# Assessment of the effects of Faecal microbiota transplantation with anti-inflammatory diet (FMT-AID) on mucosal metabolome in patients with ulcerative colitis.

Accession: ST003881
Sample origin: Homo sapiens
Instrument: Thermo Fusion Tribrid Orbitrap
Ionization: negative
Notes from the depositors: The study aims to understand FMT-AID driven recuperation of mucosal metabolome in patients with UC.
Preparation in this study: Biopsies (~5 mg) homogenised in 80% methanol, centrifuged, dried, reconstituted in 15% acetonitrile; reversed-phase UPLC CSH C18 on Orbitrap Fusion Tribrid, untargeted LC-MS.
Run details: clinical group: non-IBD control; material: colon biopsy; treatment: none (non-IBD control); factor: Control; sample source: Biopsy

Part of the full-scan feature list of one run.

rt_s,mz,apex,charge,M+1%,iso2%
108,129.8673,1.9e4,-,-,-
108,130.8784,1.8e4,-,-,-
108,444.0243,1.8e4,-,-,-
108,208.8249,1.6e4,-,-,-
110,185.9941,2.9e5,-,-,-
110,220.8556,2.4e5,-,-,-
110,125.8732,2.2e5,-,-,-
110,177.8448,1.8e5,-,-,-
110,119.9470,1.6e5,-,-,-
110,214.9883,1.5e5,-,-,-
110,203.8444,1.4e5,-,-,-
110,122.8942,1.4e5,-,-,-
110,160.0616,1.4e5,-,-,-
110,102.9568,1.2e5,-,-,-
110,187.9912,8.6e4,-,-,-
110,277.7705,6.7e4,-,-,-
110,189.8709,6.4e4,-,-,-
110,170.8709,5.4e4,-,-,-
110,219.8565,5.2e4,-,-,-
110,216.9853,5.0e4,-,-,-
110,339.8540,4.6e4,-,-,-
110,231.8635,4.6e4,-,-,-
110,181.8391,4.5e4,-,-,-
110,189.8617,4.4e4,-,-,-
110,341.8509,4.3e4,-,-,-
110,431.0344,4.3e4,-,-,-
110,243.7909,4.1e4,-,-,-
110,124.8946,4.1e4,-,-,-
110,207.0511,4.1e4,-,-,-
110,295.0942,4.0e4,-,-,-
110,409.0525,3.4e4,-,-,-
110,172.8679,3.3e4,-,-,-
110,126.8811,3.2e4,-,-,-
110,213.8736,3.2e4,-,-,-
110,136.9098,2.9e4,-,-,-
110,159.8787,2.9e4,-,-,-
110,161.8757,2.2e4,-,-,-
110,146.9831,2.2e4,-,-,-
110,173.0933,2.1e4,-,-,-
110,247.9649,1.9e4,-,-,-
